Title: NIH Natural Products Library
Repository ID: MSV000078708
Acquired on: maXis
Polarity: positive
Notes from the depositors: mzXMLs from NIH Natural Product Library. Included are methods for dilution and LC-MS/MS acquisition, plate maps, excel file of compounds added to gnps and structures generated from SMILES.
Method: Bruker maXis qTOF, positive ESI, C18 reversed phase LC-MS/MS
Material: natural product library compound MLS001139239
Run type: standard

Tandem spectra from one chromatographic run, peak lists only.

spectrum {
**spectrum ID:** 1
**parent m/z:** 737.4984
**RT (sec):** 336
mass/charge|RelativeIntensity
98.065|0.322
132.991|0.288
294.843|0.390
334.850|0.441
337.102|0.254
338.140|0.280
382.032|0.373
429.927|0.381
445.987|0.271
488.807|0.280
540.148|0.297
557.159|0.263
645.078|0.347
668.140|0.280
726.916|0.322
735.371|0.263
735.497|1.000
737.496|0.924
}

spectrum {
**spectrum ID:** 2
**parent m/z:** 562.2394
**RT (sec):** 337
mass/charge|RelativeIntensity
134.995|0.258
220.935|0.214
234.108|0.147
293.120|0.111
307.086|0.131
310.104|0.127
337.079|0.143
350.139|0.182
376.146|0.135
473.164|0.238
498.479|0.147
516.285|0.127
541.000|0.127
547.211|0.135
548.198|0.111
557.089|0.210
560.250|0.143
562.242|1.000
}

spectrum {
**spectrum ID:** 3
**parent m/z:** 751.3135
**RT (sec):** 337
mass/charge|RelativeIntensity
167.025|0.273
168.887|0.266
228.769|0.259
285.082|0.324
303.113|0.324
304.125|0.302
337.105|0.460
338.099|0.331
431.343|0.273
437.194|1.000
438.195|0.633
508.868|0.503
516.792|0.288
529.319|0.317
560.368|0.273
572.128|0.353
579.161|0.266
644.224|0.317
}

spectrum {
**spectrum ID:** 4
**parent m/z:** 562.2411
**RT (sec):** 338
mass/charge|RelativeIntensity
120.997|0.279
176.125|0.316
242.892|0.272
254.289|0.253
293.129|0.342
298.985|0.228
347.191|0.209
350.154|0.323
353.091|0.209
364.863|0.196
390.261|0.190
407.194|0.240
436.983|0.190
547.205|0.253
547.213|0.190
559.416|0.234
560.377|0.260
562.241|1.000
}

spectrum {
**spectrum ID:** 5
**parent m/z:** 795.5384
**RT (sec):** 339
mass/charge|RelativeIntensity
331.131|0.165
424.135|0.165
429.126|0.134
437.045|0.138
437.189|0.149
438.186|0.149
510.112|0.123
516.162|0.149
519.886|0.142
529.213|0.111
533.852|0.142
603.402|0.161
604.272|0.123
633.133|0.146
640.098|0.126
650.051|0.130
696.209|0.126
795.538|1.000
}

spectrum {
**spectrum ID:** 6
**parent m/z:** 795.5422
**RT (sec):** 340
mass/charge|RelativeIntensity
120.988|0.086
242.935|0.076
306.932|0.092
319.091|0.088
332.944|0.065
362.828|0.067
420.139|0.098
421.234|0.069
431.905|0.084
437.188|0.065
447.875|0.078
465.123|0.082
512.497|0.067
523.076|0.092
524.908|0.073
546.819|0.069
668.746|0.088
795.540|1.000
}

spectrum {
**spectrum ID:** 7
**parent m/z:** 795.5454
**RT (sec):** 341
mass/charge|RelativeIntensity
177.101|0.097
278.098|0.093
311.215|0.083
327.857|0.083
338.905|0.069
346.891|0.063
365.118|0.072
385.100|0.069
409.318|0.077
437.197|0.069
438.186|0.080
553.772|0.068
616.037|0.068
627.082|0.063
736.672|0.064
783.956|0.074
793.453|0.074
795.540|1.000
}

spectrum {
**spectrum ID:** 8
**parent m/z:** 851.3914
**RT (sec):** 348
mass/charge|RelativeIntensity
158.963|0.645
193.979|0.444
268.919|0.489
270.979|0.400
298.924|0.500
401.273|0.400
404.321|0.489
437.201|1.000
447.270|0.567
461.260|0.444
530.955|0.400
576.129|0.400
596.077|0.478
623.103|0.411
651.728|0.411
756.676|0.489
762.760|0.444
812.387|0.411
}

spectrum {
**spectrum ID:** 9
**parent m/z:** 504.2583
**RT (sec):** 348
mass/charge|RelativeIntensity
132.077|0.298
159.091|0.491
160.100|0.311
178.061|1.000
185.072|0.497
207.107|0.298
240.083|0.466
249.139|0.311
251.152|0.422
260.108|0.273
268.111|0.460
269.108|0.280
283.117|0.366
295.139|0.273
305.147|0.466
347.118|0.397
355.165|0.280
442.188|0.280
}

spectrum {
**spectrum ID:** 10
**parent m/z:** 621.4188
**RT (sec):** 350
mass/charge|RelativeIntensity
224.210|0.127
227.114|0.148
289.102|0.152
289.153|0.168
312.826|0.143
337.302|0.127
355.087|0.131
358.169|0.156
372.157|0.131
410.148|0.160
415.863|0.160
417.127|0.143
443.137|0.180
539.278|0.160
573.156|0.201
619.217|0.135
619.396|0.193
621.419|1.000
}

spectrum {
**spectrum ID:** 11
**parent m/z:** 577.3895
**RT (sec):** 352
mass/charge|RelativeIntensity
143.077|0.181
257.952|0.112
270.988|0.194
273.096|0.125
277.051|0.121
288.899|0.181
290.132|0.216
371.167|0.112
371.835|0.129
374.800|0.125
424.184|0.190
432.228|0.134
458.046|0.159
482.862|0.194
503.284|0.151
531.165|0.155
575.426|0.134
577.389|1.000
}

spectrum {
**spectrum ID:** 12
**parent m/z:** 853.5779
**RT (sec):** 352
mass/charge|RelativeIntensity
201.132|0.189
220.932|0.286
243.929|0.198
289.153|0.203
301.171|0.220
323.830|0.154
325.853|0.141
408.887|0.189
424.914|0.145
439.328|0.198
456.148|0.132
487.910|0.132
502.878|0.141
606.804|0.137
613.880|0.137
634.220|0.242
775.974|0.154
853.582|1.000
}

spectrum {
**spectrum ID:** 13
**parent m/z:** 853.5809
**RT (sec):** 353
mass/charge|RelativeIntensity
107.971|0.778
154.824|0.759
226.960|0.852
245.099|0.722
272.862|0.704
311.124|0.796
328.936|0.759
363.105|0.833
363.868|0.667
366.111|1.000
441.839|0.630
506.813|0.704
565.112|0.593
569.815|0.907
626.943|0.833
772.983|0.593
830.049|0.630
851.157|0.648
}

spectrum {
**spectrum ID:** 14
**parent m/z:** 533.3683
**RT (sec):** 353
mass/charge|RelativeIntensity
107.965|0.313
138.932|0.291
179.083|0.239
203.101|0.239
266.070|0.254
269.150|0.358
276.908|0.246
284.753|0.358
290.135|0.291
328.846|0.261
389.271|0.269
396.910|0.336
418.225|0.306
420.879|0.291
428.079|0.410
435.258|0.418
441.166|0.500
533.370|1.000
}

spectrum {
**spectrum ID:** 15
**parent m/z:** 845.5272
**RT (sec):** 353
mass/charge|RelativeIntensity
117.090|1.000
156.946|0.780
158.968|0.840
211.879|0.700
216.907|0.840
260.811|0.700
320.156|0.680
333.205|0.760
343.135|0.660
394.847|0.720
514.112|0.860
575.011|0.760
581.323|0.820
649.737|0.780
676.075|0.840
676.965|0.620
725.687|0.880
770.893|0.680
}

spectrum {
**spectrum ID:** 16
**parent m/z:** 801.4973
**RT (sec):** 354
mass/charge|RelativeIntensity
215.081|0.261
226.953|0.352
241.090|0.244
265.116|0.199
283.267|0.193
326.899|0.205
367.171|0.170
405.838|0.210
488.803|0.210
502.851|0.244
503.235|0.193
565.112|0.210
574.825|0.227
637.763|0.182
665.292|0.227
764.705|0.193
795.764|0.170
801.494|1.000
}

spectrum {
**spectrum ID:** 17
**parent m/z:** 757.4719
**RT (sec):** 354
mass/charge|RelativeIntensity
139.980|0.088
183.098|0.139
242.929|0.098
287.156|0.116
301.144|0.103
303.140|0.088
320.910|0.118
357.160|0.088
381.818|0.111
444.848|0.096
526.739|0.091
539.042|0.086
540.809|0.088
675.501|0.103
685.391|0.098
693.234|0.086
717.635|0.091
757.467|1.000
}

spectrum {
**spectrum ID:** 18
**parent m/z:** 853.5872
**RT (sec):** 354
mass/charge|RelativeIntensity
156.949|0.147
230.930|0.183
273.129|0.201
357.145|0.143
357.187|0.165
367.156|0.152
370.374|0.170
385.080|0.143
394.325|0.179
397.319|0.196
527.136|0.165
555.745|0.161
698.180|0.205
803.244|0.161
809.025|0.174
814.020|0.161
850.060|0.156
853.585|1.000
}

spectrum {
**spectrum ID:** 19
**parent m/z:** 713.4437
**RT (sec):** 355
mass/charge|RelativeIntensity
155.067|0.096
158.988|0.057
171.045|0.063
171.063|0.074
177.804|0.053
184.106|0.113
188.067|0.060
209.006|0.056
243.115|0.052
264.799|0.071
282.895|0.052
357.141|0.055
375.196|0.082
378.892|0.053
543.900|0.057
558.286|0.053
696.114|0.052
713.443|1.000
}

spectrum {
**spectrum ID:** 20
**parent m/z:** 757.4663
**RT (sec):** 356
mass/charge|RelativeIntensity
243.115|0.220
253.043|0.178
311.159|0.225
359.217|0.157
371.157|0.188
407.166|0.152
411.935|0.188
417.061|0.152
424.828|0.183
444.386|0.183
464.745|0.194
574.815|0.178
603.025|0.167
643.981|0.209
645.350|0.230
688.014|0.173
747.281|0.167
757.462|1.000
}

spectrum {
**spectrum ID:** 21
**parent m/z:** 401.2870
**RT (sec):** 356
mass/charge|RelativeIntensity
105.068|0.366
110.980|0.260
122.036|0.237
133.069|0.267
134.072|0.328
144.082|0.313
173.030|0.122
189.010|0.290
213.054|0.229
228.971|0.191
273.833|0.244
273.932|0.374
283.265|1.000
284.264|0.656
345.206|0.176
401.284|0.489
}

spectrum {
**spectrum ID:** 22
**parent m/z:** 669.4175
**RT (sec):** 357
mass/charge|RelativeIntensity
96.049|0.066
133.060|0.060
178.000|0.059
240.929|0.059
243.112|0.068
311.285|0.103
354.244|0.059
365.145|0.057
375.204|0.059
407.184|0.103
407.227|0.073
540.133|0.066
555.361|0.057
572.308|0.073
602.732|0.057
603.944|0.057
640.188|0.057
669.421|1.000
}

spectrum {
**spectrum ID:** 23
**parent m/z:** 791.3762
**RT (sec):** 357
mass/charge|RelativeIntensity
129.990|0.072
133.917|0.070
329.129|0.061
339.920|0.063
373.391|0.090
407.182|1.000
408.185|0.531
409.185|0.084
409.809|0.061
460.204|0.061
548.049|0.083
566.812|0.061
590.148|0.074
610.679|0.065
683.100|0.063
733.250|0.084
763.445|0.075
788.348|0.081
}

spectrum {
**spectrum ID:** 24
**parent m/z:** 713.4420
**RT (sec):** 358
mass/charge|RelativeIntensity
184.931|0.190
243.112|0.181
293.126|0.151
295.160|0.194
318.174|0.177
372.833|0.194
403.908|0.177
407.178|0.142
431.219|0.159
491.084|0.172
516.135|0.147
534.261|0.267
537.994|0.207
608.757|0.168
621.135|0.151
646.175|0.151
670.549|0.168
713.440|1.000
}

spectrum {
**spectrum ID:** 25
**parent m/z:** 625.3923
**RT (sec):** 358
mass/charge|RelativeIntensity
171.063|0.080
258.147|0.063
283.274|0.084
288.923|0.061
289.180|0.064
319.230|0.065
347.170|0.073
361.189|0.064
371.155|0.061
440.653|0.063
447.165|0.070
484.356|0.077
553.296|0.060
565.326|0.068
621.449|0.061
622.425|0.067
622.439|0.082
625.391|1.000
}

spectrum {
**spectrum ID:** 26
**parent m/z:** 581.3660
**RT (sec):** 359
mass/charge|RelativeIntensity
112.056|0.057
126.069|0.055
128.039|0.059
154.095|0.060
154.827|0.071
158.970|0.077
199.092|0.063
215.099|0.075
221.116|0.059
258.144|0.058
287.136|0.069
347.172|0.080
359.146|0.073
381.134|0.064
452.408|0.062
472.104|0.057
483.966|0.077
581.365|1.000
}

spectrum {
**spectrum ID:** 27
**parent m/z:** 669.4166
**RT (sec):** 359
mass/charge|RelativeIntensity
128.950|0.333
205.862|0.411
226.943|0.326
243.119|0.333
249.120|0.357
266.811|0.279
359.097|0.295
365.149|0.341
371.164|0.240
407.176|0.636
435.080|0.248
436.888|0.240
443.104|0.318
479.802|0.318
505.762|0.295
512.250|0.248
604.968|0.302
669.415|1.000
}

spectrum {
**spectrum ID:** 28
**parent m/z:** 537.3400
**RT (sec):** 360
mass/charge|RelativeIntensity
127.040|0.090
149.911|0.051
155.053|0.064
200.096|0.110
215.092|0.124
217.076|0.076
233.067|0.065
273.100|0.060
289.123|0.059
294.843|0.054
303.142|0.056
320.872|0.059
373.342|0.057
403.781|0.052
487.577|0.052
495.599|0.054
500.218|0.055
537.339|1.000
}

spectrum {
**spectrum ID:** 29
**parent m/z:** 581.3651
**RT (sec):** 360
mass/charge|RelativeIntensity
112.048|0.097
123.081|0.077
127.048|0.113
171.062|0.058
172.102|0.055
234.970|0.055
245.125|0.083
344.963|0.083
347.181|0.056
371.153|0.065
371.183|0.069
390.305|0.072
391.403|0.077
469.293|0.076
494.050|0.070
498.115|0.079
575.690|0.062
581.367|1.000
}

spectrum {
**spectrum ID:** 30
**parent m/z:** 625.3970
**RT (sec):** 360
mass/charge|RelativeIntensity
175.047|0.833
185.086|0.729
199.094|0.875
227.132|0.896
233.107|0.938
262.105|1.000
280.184|0.708
333.948|0.917
348.830|0.855
361.174|0.708
367.790|0.688
371.169|0.959
377.251|0.896
397.717|0.917
422.797|0.875
438.812|1.000
593.204|0.667
622.418|0.667
}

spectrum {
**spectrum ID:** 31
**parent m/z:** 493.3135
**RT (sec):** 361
mass/charge|RelativeIntensity
111.041|0.073
130.024|0.070
135.007|0.081
155.072|0.158
171.064|0.077
173.041|0.069
245.109|0.073
259.117|0.069
262.116|0.086
263.108|0.077
265.153|0.073
370.149|0.083
382.185|0.070
383.150|0.080
421.209|0.085
438.205|0.085
491.372|0.086
493.317|1.000
}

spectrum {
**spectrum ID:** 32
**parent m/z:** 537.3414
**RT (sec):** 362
mass/charge|RelativeIntensity
144.043|0.211
186.086|0.193
200.103|0.202
205.095|0.243
215.076|0.110
287.146|0.193
322.049|0.151
334.698|0.124
334.927|0.106
342.878|0.202
343.132|0.197
371.166|0.339
378.350|0.138
417.790|0.188
423.202|0.161
438.229|0.156
535.022|0.119
537.344|1.000
}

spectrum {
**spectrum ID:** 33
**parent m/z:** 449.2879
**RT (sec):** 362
mass/charge|RelativeIntensity
97.031|0.101
149.023|0.088
157.141|0.101
159.109|0.109
204.008|0.079
245.115|0.077
249.048|0.103
283.033|0.109
288.000|0.094
348.191|0.105
351.138|0.077
369.139|0.163
385.111|0.084
385.148|0.088
401.169|0.082
405.173|0.103
447.287|0.097
449.290|1.000
}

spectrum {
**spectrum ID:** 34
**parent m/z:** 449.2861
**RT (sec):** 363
mass/charge|RelativeIntensity
144.077|0.201
191.071|0.196
213.125|0.178
215.079|0.238
245.992|0.243
255.001|0.378
272.085|0.187
278.026|0.168
285.019|0.159
338.883|0.178
349.176|0.210
351.123|0.243
357.018|0.206
376.316|0.224
377.197|0.192
405.149|0.182
419.166|0.173
449.288|1.000
}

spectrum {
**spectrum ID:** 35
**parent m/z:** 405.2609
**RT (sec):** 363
mass/charge|RelativeIntensity
111.043|0.147
126.967|0.216
128.987|0.250
133.065|0.627
144.079|0.534
145.087|0.211
183.047|0.191
197.922|0.054
221.229|0.186
250.983|0.152
283.268|0.211
347.100|0.309
375.205|0.177
378.218|0.221
402.394|0.132
405.263|1.000
}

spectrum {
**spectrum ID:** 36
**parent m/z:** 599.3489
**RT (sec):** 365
mass/charge|RelativeIntensity
123.114|0.354
133.984|0.515
209.125|0.505
225.104|0.717
248.087|0.434
293.085|0.384
294.901|0.586
365.239|1.000
368.163|0.394
371.171|0.384
412.217|0.939
419.181|0.394
441.187|0.424
463.151|0.394
505.351|0.586
515.118|0.384
552.333|0.990
554.326|0.404
}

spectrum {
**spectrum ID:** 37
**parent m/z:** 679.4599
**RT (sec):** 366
mass/charge|RelativeIntensity
129.980|0.137
177.043|0.133
273.128|0.144
278.131|0.137
332.904|0.182
345.943|0.163
349.189|0.148
357.147|0.130
364.339|0.163
402.277|0.167
419.181|0.144
437.840|0.130
545.061|0.178
551.058|0.144
580.929|0.170
588.664|0.167
591.144|0.122
679.458|1.000
}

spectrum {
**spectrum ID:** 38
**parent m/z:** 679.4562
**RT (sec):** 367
mass/charge|RelativeIntensity
134.998|1.000
170.053|0.483
259.937|0.650
265.963|0.667
279.964|0.567
290.858|0.500
340.846|0.550
365.127|0.650
372.157|0.667
374.033|0.583
381.126|0.550
489.322|0.500
534.367|0.533
563.075|0.567
571.732|0.600
635.067|0.817
662.190|0.583
677.401|0.617
}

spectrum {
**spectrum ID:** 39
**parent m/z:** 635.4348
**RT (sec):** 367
mass/charge|RelativeIntensity
162.937|0.214
219.084|0.310
342.137|0.262
352.003|0.228
362.980|0.234
371.148|0.234
371.171|0.697
371.977|0.345
383.161|0.228
412.150|0.241
419.981|0.241
421.234|0.338
422.792|0.248
431.285|0.214
583.696|0.200
619.297|0.331
632.482|0.386
635.432|1.000
}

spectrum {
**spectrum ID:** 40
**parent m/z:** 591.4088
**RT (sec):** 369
mass/charge|RelativeIntensity
107.967|0.184
122.085|0.144
128.954|0.229
158.965|0.130
167.965|0.238
205.123|0.179
321.206|0.121
337.093|0.157
342.884|0.126
347.210|0.184
365.131|0.148
372.168|0.161
389.137|0.179
419.181|0.130
438.211|0.188
459.837|0.161
533.125|0.215
591.403|1.000
}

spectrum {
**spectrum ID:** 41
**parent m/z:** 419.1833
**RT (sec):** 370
mass/charge|RelativeIntensity
133.106|0.303
140.959|0.366
146.986|0.393
147.059|0.339
155.070|0.447
156.112|0.312
167.084|0.491
205.163|0.322
214.997|0.312
223.124|0.438
229.101|0.438
253.078|0.330
295.821|0.357
315.164|0.330
329.117|0.393
399.071|0.322
403.220|0.438
419.187|1.000
}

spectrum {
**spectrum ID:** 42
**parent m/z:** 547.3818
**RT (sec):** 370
mass/charge|RelativeIntensity
140.914|0.123
186.080|0.100
192.944|0.089
210.067|0.095
237.868|0.097
246.891|0.123
251.166|0.143
366.161|0.100
372.173|0.103
387.819|0.072
394.321|0.080
403.164|0.097
421.206|0.146
429.291|0.126
508.096|0.109
527.100|0.080
545.336|0.066
547.381|1.000
}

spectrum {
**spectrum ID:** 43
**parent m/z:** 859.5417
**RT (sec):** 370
mass/charge|RelativeIntensity
128.955|0.552
204.181|0.425
226.949|0.448
336.257|0.506
359.878|0.529
371.162|0.414
386.206|0.471
392.939|0.379
440.247|0.368
573.156|0.391
643.078|0.425
673.661|0.517
683.121|0.471
705.367|0.506
758.970|0.448
768.337|0.494
840.051|0.437
859.539|1.000
}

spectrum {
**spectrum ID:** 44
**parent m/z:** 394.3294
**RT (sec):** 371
mass/charge|RelativeIntensity
121.021|0.300
144.079|0.317
172.063|0.367
179.025|0.308
185.107|0.308
190.934|0.308
196.100|0.400
215.950|0.350
227.054|0.400
235.123|0.342
236.162|0.325
255.001|0.333
262.125|0.333
289.131|0.325
295.131|0.342
373.203|0.383
392.357|0.292
394.332|1.000
}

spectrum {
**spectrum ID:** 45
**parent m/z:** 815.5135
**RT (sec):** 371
mass/charge|RelativeIntensity
143.070|0.164
246.082|0.117
256.022|0.151
265.967|0.142
271.160|0.126
274.147|0.145
287.150|0.126
372.166|0.123
385.179|0.126
499.818|0.129
518.169|0.170
565.398|0.120
591.073|0.120
681.257|0.123
730.426|0.123
801.555|0.164
805.069|0.151
815.514|1.000
}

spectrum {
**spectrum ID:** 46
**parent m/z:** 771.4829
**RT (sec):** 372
mass/charge|RelativeIntensity
202.051|0.137
226.952|0.108
246.117|0.108
268.955|0.119
274.134|0.108
287.147|0.148
317.154|0.135
326.156|0.127
371.161|0.106
428.270|0.116
429.148|0.127
481.260|0.119
573.176|0.108
585.917|0.121
649.556|0.119
689.735|0.164
699.429|0.108
771.484|1.000
}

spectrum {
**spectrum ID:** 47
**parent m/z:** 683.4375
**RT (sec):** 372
mass/charge|RelativeIntensity
135.005|0.500
171.070|0.639
200.095|0.597
217.083|0.583
296.072|0.528
326.113|0.556
327.178|0.514
327.923|0.556
347.181|1.000
352.157|0.792
371.153|0.625
387.252|0.514
465.275|0.708
506.855|0.583
603.095|0.542
609.717|0.542
619.383|0.611
680.461|0.528
}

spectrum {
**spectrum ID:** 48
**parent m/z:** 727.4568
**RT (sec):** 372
mass/charge|RelativeIntensity
111.043|0.072
171.062|0.076
185.083|0.088
195.961|0.080
271.146|0.078
301.082|0.080
326.095|0.111
357.127|0.089
359.203|0.074
373.157|0.078
387.135|0.072
439.155|0.074
517.042|0.082
569.888|0.091
641.343|0.099
641.381|0.101
642.383|0.078
727.462|1.000
}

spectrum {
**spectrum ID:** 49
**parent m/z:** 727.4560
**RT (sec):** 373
mass/charge|RelativeIntensity
139.068|0.091
140.084|0.089
190.132|0.083
214.123|0.104
226.949|0.100
241.069|0.089
287.147|0.081
289.062|0.085
311.339|0.089
337.164|0.110
355.062|0.089
355.092|0.106
356.083|0.079
375.846|0.100
400.194|0.081
641.363|0.114
673.621|0.091
727.463|1.000
}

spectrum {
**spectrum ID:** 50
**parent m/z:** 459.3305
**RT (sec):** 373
mass/charge|RelativeIntensity
183.117|0.183
201.003|0.109
222.910|0.213
328.338|0.144
333.214|0.129
339.151|0.218
342.274|0.124
362.803|0.153
363.668|0.119
369.724|0.228
371.152|0.238
372.159|0.168
379.381|0.069
434.703|0.228
450.239|0.124
450.547|0.069
456.286|0.089
459.327|1.000
}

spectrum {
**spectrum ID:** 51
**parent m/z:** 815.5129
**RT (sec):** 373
mass/charge|RelativeIntensity
107.969|0.171
232.895|0.254
316.201|0.210
327.941|0.204
331.171|0.227
346.877|0.260
449.057|0.321
459.105|0.221
479.250|0.182
499.080|0.193
514.673|0.204
533.909|0.215
547.101|0.199
554.139|0.265
638.027|0.188
643.832|0.188
693.782|0.215
815.524|1.000
}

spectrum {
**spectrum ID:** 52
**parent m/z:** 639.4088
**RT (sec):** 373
mass/charge|RelativeIntensity
186.089|0.161
200.955|0.152
215.087|0.149
267.026|0.133
271.150|0.152
274.144|0.127
277.101|0.146
335.131|0.161
346.281|0.139
361.864|0.130
371.160|0.139
375.198|0.123
399.183|0.127
417.189|0.146
553.286|0.139
557.278|0.139
569.328|0.152
639.410|1.000
}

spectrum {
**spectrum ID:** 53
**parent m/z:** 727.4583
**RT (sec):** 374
mass/charge|RelativeIntensity
127.039|0.056
142.059|0.048
155.070|0.037
171.071|0.035
199.096|0.081
215.089|0.050
243.122|0.037
259.107|0.047
287.157|0.066
292.711|0.041
371.160|0.068
419.172|0.041
479.242|0.035
633.389|0.037
641.337|0.042
641.382|0.042
642.359|0.037
727.460|1.000
}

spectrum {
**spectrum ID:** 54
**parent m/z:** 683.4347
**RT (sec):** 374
mass/charge|RelativeIntensity
127.040|0.046
171.061|0.078
205.015|0.049
243.119|0.090
258.144|0.089
259.140|0.047
287.136|0.050
320.925|0.046
359.195|0.064
375.271|0.052
377.939|0.053
391.887|0.049
419.232|0.048
436.776|0.065
597.327|0.127
597.404|0.051
624.340|0.049
683.434|1.000
}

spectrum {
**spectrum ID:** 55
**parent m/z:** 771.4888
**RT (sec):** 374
mass/charge|RelativeIntensity
132.991|0.079
215.085|0.098
277.986|0.103
336.918|0.105
344.143|0.093
371.164|0.086
416.863|0.093
427.191|0.079
497.799|0.077
525.119|0.084
527.854|0.079
577.147|0.079
620.864|0.089
685.394|0.072
687.379|0.082
706.515|0.079
769.955|0.129
771.489|1.000
}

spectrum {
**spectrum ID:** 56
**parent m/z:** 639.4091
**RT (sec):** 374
mass/charge|RelativeIntensity
126.123|0.173
153.054|0.115
158.965|0.263
243.119|0.113
256.889|0.130
271.153|0.145
287.145|0.113
333.210|0.113
338.034|0.125
375.201|0.133
391.198|0.110
456.136|0.123
507.388|0.123
554.291|0.125
568.283|0.130
620.576|0.108
637.111|0.113
639.409|1.000
}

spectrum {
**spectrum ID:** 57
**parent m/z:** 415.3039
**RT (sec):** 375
mass/charge|RelativeIntensity
112.987|0.379
145.096|0.476
175.912|0.379
196.856|0.301
244.032|0.214
250.167|0.369
283.254|0.165
295.277|0.369
297.154|0.194
304.796|0.437
323.182|0.388
324.017|0.252
348.807|0.291
357.872|0.049
372.165|0.262
373.168|0.291
378.350|0.437
415.300|1.000
}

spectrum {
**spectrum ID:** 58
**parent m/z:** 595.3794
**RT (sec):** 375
mass/charge|RelativeIntensity
142.937|0.151
155.067|0.144
164.922|0.144
173.085|0.183
199.094|0.155
243.129|0.162
245.081|0.166
279.056|0.162
294.331|0.141
317.242|0.155
379.179|0.158
391.233|0.155
402.158|0.151
409.178|0.144
515.521|0.211
523.319|0.151
563.879|0.148
595.383|1.000
}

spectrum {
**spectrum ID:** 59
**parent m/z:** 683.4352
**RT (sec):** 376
mass/charge|RelativeIntensity
171.065|0.039
199.094|0.030
214.115|0.029
243.121|0.023
297.223|0.026
301.139|0.038
331.183|0.044
332.182|0.030
347.174|0.036
371.162|0.037
371.984|0.031
405.167|0.048
419.192|0.026
420.177|0.031
511.110|0.024
597.318|0.081
680.470|0.029
683.435|1.000
}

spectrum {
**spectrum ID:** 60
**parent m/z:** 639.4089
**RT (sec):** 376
mass/charge|RelativeIntensity
127.038|0.050
170.092|0.033
171.066|0.063
184.098|0.034
186.087|0.081
199.093|0.044
200.104|0.032
271.156|0.034
288.108|0.032
290.135|0.035
297.017|0.033
347.176|0.032
361.184|0.072
362.195|0.037
391.190|0.050
408.352|0.032
553.300|0.085
639.405|1.000
}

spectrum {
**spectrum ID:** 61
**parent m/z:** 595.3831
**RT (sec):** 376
mass/charge|RelativeIntensity
112.050|0.052
127.035|0.055
155.068|0.061
201.075|0.051
207.057|0.051
243.126|0.058
260.120|0.054
262.098|0.056
302.163|0.051
317.112|0.219
318.122|0.083
318.299|0.055
332.171|0.058
469.246|0.057
473.271|0.058
509.269|0.107
591.904|0.056
595.380|1.000
}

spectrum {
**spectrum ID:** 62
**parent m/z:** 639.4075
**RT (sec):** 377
mass/charge|RelativeIntensity
130.021|0.033
141.053|0.039
171.063|0.034
188.063|0.035
199.094|0.036
215.087|0.030
228.136|0.033
259.114|0.047
271.157|0.029
287.143|0.029
301.140|0.056
350.895|0.035
361.198|0.042
417.375|0.030
459.846|0.034
513.268|0.036
553.294|0.065
639.405|1.000
}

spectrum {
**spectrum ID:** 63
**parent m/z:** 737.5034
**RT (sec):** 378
mass/charge|RelativeIntensity
116.985|0.140
192.949|0.140
196.131|0.103
239.994|0.125
241.913|0.173
245.146|0.107
276.107|0.125
277.213|0.192
371.160|0.155
376.860|0.170
409.133|0.133
491.049|0.151
503.110|0.122
530.028|0.118
566.140|0.196
683.439|0.118
733.569|0.166
737.496|1.000
}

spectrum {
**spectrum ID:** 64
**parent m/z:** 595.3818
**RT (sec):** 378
mass/charge|RelativeIntensity
127.035|0.035
142.058|0.035
155.071|0.047
155.137|0.040
156.079|0.041
158.056|0.039
171.062|0.031
199.095|0.043
214.119|0.035
227.118|0.032
243.121|0.045
331.174|0.034
347.168|0.040
375.188|0.035
469.242|0.034
509.267|0.117
510.277|0.041
595.383|1.000
}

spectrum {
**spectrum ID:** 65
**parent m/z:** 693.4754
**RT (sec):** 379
mass/charge|RelativeIntensity
107.969|0.045
240.118|0.043
275.909|0.041
301.137|0.054
302.147|0.064
371.152|0.055
372.027|0.066
414.278|0.047
417.298|0.054
419.183|0.059
420.198|0.052
492.820|0.045
525.311|0.043
526.305|0.066
570.339|0.065
571.038|0.046
634.351|0.047
693.479|1.000
}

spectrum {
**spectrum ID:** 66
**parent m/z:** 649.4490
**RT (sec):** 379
mass/charge|RelativeIntensity
305.122|0.030
370.393|0.034
371.160|0.046
374.106|0.034
394.845|0.030
396.851|0.030
399.015|0.038
404.773|0.029
419.961|0.028
424.000|0.032
429.164|0.032
449.229|0.032
481.238|0.028
483.003|0.032
484.110|0.036
608.748|0.028
629.098|0.030
649.452|1.000
}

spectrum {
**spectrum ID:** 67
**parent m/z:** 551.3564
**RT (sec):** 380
mass/charge|RelativeIntensity
111.041|0.062
125.059|0.039
127.035|0.047
156.077|0.093
171.064|0.045
183.100|0.045
185.082|0.051
186.089|0.046
188.065|0.046
199.092|0.103
215.080|0.045
216.102|0.049
218.081|0.042
243.124|0.045
271.152|0.046
287.147|0.085
465.249|0.097
551.359|1.000
}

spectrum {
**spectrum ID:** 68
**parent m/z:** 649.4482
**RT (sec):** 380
mass/charge|RelativeIntensity
126.067|0.044
158.961|0.034
226.955|0.036
251.122|0.044
353.230|0.037
355.936|0.046
371.164|0.038
373.261|0.036
419.187|0.035
419.248|0.034
482.269|0.035
603.164|0.039
606.218|0.035
609.299|0.036
643.458|0.036
646.015|0.038
646.936|0.037
649.451|1.000
}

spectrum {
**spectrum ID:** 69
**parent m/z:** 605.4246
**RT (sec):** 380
mass/charge|RelativeIntensity
197.002|0.034
270.167|0.044
371.172|0.034
372.174|0.044
381.325|0.038
410.161|0.036
416.506|0.044
422.408|0.034
425.901|0.036
437.242|0.052
459.992|0.040
469.242|0.035
514.592|0.038
517.363|0.047
559.135|0.039
563.076|0.036
592.380|0.047
605.423|1.000
}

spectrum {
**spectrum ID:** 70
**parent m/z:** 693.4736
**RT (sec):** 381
mass/charge|RelativeIntensity
226.961|0.550
290.855|0.312
301.137|1.000
311.290|0.303
321.161|0.449
323.201|0.330
353.182|0.532
371.157|0.642
372.158|0.395
394.773|0.303
414.271|0.330
419.196|0.330
425.260|0.339
439.142|0.477
590.145|0.303
606.429|0.293
623.898|0.284
693.472|0.385
}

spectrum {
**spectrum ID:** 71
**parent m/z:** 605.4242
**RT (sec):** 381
mass/charge|RelativeIntensity
126.101|0.047
153.030|0.042
197.978|0.057
236.912|0.046
267.231|0.045
300.023|0.068
301.139|0.052
428.880|0.054
437.242|0.085
444.791|0.046
454.723|0.049
471.003|0.047
505.087|0.052
511.545|0.044
523.571|0.066
524.879|0.044
603.368|0.056
605.428|1.000
}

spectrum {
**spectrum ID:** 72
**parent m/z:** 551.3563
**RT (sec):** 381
mass/charge|RelativeIntensity
127.034|0.131
155.066|0.075
156.076|0.070
185.108|0.078
189.066|0.069
199.092|0.125
220.939|0.069
238.997|0.075
259.124|0.078
279.123|0.075
310.111|0.070
310.159|0.148
330.122|0.079
425.232|0.125
485.308|0.078
548.348|0.076
549.324|0.083
551.358|1.000
}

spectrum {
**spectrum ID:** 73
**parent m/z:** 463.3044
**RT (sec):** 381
mass/charge|RelativeIntensity
110.085|0.050
111.039|0.065
127.032|0.059
153.052|0.081
174.053|0.066
199.096|0.064
248.885|0.080
250.143|0.054
310.150|0.066
324.889|0.051
377.193|0.188
384.215|0.064
394.687|0.057
419.167|0.066
421.509|0.053
429.132|0.055
437.164|0.058
463.305|1.000
}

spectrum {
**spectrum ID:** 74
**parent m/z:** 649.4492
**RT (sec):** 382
mass/charge|RelativeIntensity
116.040|0.260
158.968|0.225
181.084|0.243
210.189|0.254
233.275|0.207
250.187|0.308
262.238|0.266
293.833|0.249
293.939|0.314
308.229|0.278
318.165|0.260
320.869|0.231
359.147|0.225
468.820|0.278
521.501|0.243
582.098|0.219
647.372|0.266
649.452|1.000
}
